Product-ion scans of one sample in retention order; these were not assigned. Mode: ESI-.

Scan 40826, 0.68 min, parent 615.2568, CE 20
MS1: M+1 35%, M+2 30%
strong (>30%): 311.1674
medium (5-30%): 605.2880 584.2302 583.1592 496.1392 490.1278 486.1968 482.8618 453.4518 441.1656 429.1282 414.1538 395.4666 382.2961 382.0855 354.1416 354.1163 340.0483 329.0994 324.6550 324.0480 312.1738 310.8915 303.0850 285.0728 263.0650 207.0656 199.1864 196.0307 188.9678 185.0238 124.0098 115.0044 99.0446 73.0296
weak (<5%): 278.7849

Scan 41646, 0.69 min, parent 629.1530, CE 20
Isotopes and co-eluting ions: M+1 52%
strong (>30%): 325.1823 325.0660 285.0728 213.1078
medium (5-30%): 600.6323 533.4677 506.0616 498.1149 497.6573 487.3774 480.1650 467.0644 445.1710 444.1759 405.1934 388.2849 352.9402 339.1006 325.1541 324.9808 311.1691 304.0869 303.0860 303.0071 286.0777 282.0833 273.0341 238.0400 181.0838 154.0573 138.9673 128.0355 124.0059 85.9632 61.8931 59.0134

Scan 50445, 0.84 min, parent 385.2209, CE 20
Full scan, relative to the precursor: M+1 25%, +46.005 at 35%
strong (>30%): 385.2232 357.1351 336.7241 305.1281 268.9905 251.1242 223.0593 221.0811 219.1378 217.1615 197.8997 195.1267 195.1032 193.0495 185.1183 181.1211 179.0646 175.0775 165.0156 163.0394 157.0871 153.0581 145.0482 138.0400 133.0535 125.0243 123.9632 99.0448 99.0196 98.0701 97.0652 88.0116 85.0668 71.0132 59.0132 41.9994

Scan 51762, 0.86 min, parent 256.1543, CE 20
strong (>30%): 184.1693 179.8702 132.0301 104.0360 100.0488 85.0286 84.0441
medium (5-30%): 212.1676 201.9718 197.0896 194.1523 138.0216 130.0604 125.0192 114.0337 108.0439 86.0212 81.0354 57.0333

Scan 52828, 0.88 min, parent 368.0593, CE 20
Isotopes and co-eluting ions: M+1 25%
strong (>30%): 187.9998 124.0399 118.9922 83.0503
medium (5-30%): 306.2157 293.2099 286.1835 226.1792 210.1119 191.1433 191.0994 189.0015 180.1094 177.1262 167.0708 154.1306 146.0679 143.0516 142.0555 140.0375 139.0400 136.1183 130.0882 119.9984 114.0894 113.9632 112.0019 109.0662 99.0813 98.9946 93.0020 90.9865 84.0234 80.0471 78.9841 59.0135

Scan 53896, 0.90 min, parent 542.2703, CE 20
strong (>30%): 542.2670 314.2460 311.8611 291.1961 273.1845 247.2041 242.8602 122.9828 118.9027 112.9864
medium (5-30%): 518.9508 502.8572 493.4957 466.0363 432.8102 422.1626 403.3860 384.9712 379.7188 362.2839 340.1125 309.2089 298.2177 296.2287 227.1992 221.1124 179.1439 179.0090 141.0139 115.8370 113.0969 111.0442 96.9684 61.9875 59.0132 46.9562

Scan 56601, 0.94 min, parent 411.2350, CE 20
strong (>30%): 378.2235 357.1165 355.1821 353.0282 349.2347 347.1896 332.7316 331.1422 317.2097 313.2318 313.1726 311.9278 311.2592 305.1525 303.2292 293.2100 277.1805 261.0255 239.1750 209.1535 181.1166 178.1227 173.0967 171.1017 154.8304 128.0394 115.0057 100.0833 99.0079 97.0311 85.0282 59.0158
medium (5-30%): 354.9661 254.0604 202.7628 157.0905

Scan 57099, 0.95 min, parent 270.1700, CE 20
strong (>30%): 184.1344 166.1289 84.0441 41.9974
medium (5-30%): 225.1514 180.9750 180.7988 157.1175 157.0660 121.0480 120.9868 83.0496

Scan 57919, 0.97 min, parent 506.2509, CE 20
strong (>30%): 506.2477 384.9097 327.3844 309.2047 292.1994 291.1945 61.9895
medium (5-30%): 486.5870 484.2678 475.2787 458.1331 409.1501 407.9050 346.9944 339.2542 325.1310 316.2758 309.7101 304.1701 287.8832 271.2916 233.2097 220.9779 219.1737 203.9373 201.1284 196.0353 183.1331 154.0651 152.0780 146.0469 145.0617 143.0722 130.9442 117.8547 72.9936

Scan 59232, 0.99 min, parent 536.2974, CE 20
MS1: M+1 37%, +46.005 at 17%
strong (>30%): 536.2981 297.2423
medium (5-30%): 467.8510 449.2328 418.1594 396.1439 339.2527 298.2474 279.2323 254.9831 196.8736 170.0402 152.9938
weak (<5%): 504.3236 438.7950 433.2365 357.7736 341.1114 199.1288 141.1293 85.0086 65.0013 59.0157

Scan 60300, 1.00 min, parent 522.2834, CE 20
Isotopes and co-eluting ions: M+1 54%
strong (>30%): 522.2814 297.2449
medium (5-30%): 490.3740 486.3270 365.1798 356.4228 308.1952 298.2415 273.1898 227.0997 211.0964 208.0980 172.0754 167.9761 153.0540 152.9956 145.0575 137.1005 112.9823 90.8772 41.9973
weak (<5%): 310.0831 126.0006

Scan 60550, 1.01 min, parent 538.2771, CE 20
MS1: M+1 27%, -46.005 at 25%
strong (>30%): 324.9493 297.2404 295.2276 152.9939 141.0889 85.0064
medium (5-30%): 536.3030 520.2650 493.2638 477.4705 466.2311 451.2430 446.1696 430.7166 424.4709 422.1611 418.6790 409.1480 401.0002 397.4730 378.0267 356.4140 341.9789 319.3422 314.6956 311.2223 299.2445 298.2422 294.0376 270.8800 243.9656 220.9830 214.0491 197.1171 168.0022 139.0747

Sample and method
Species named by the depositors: Mesocricetus auratus
Acquired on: Agilent 6545 QTOF
Sample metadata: chromatography: Reversed phase; Agilent InfinityLab Poroshell 120 EC-C18 (100 x 3mm,2.7um); material: Brain
Data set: Advanced Lipidomics Using UHPLC-ESI-QTOF-MS/MS Reveals Novel Lipids in Hibernating Syrian Hamsters
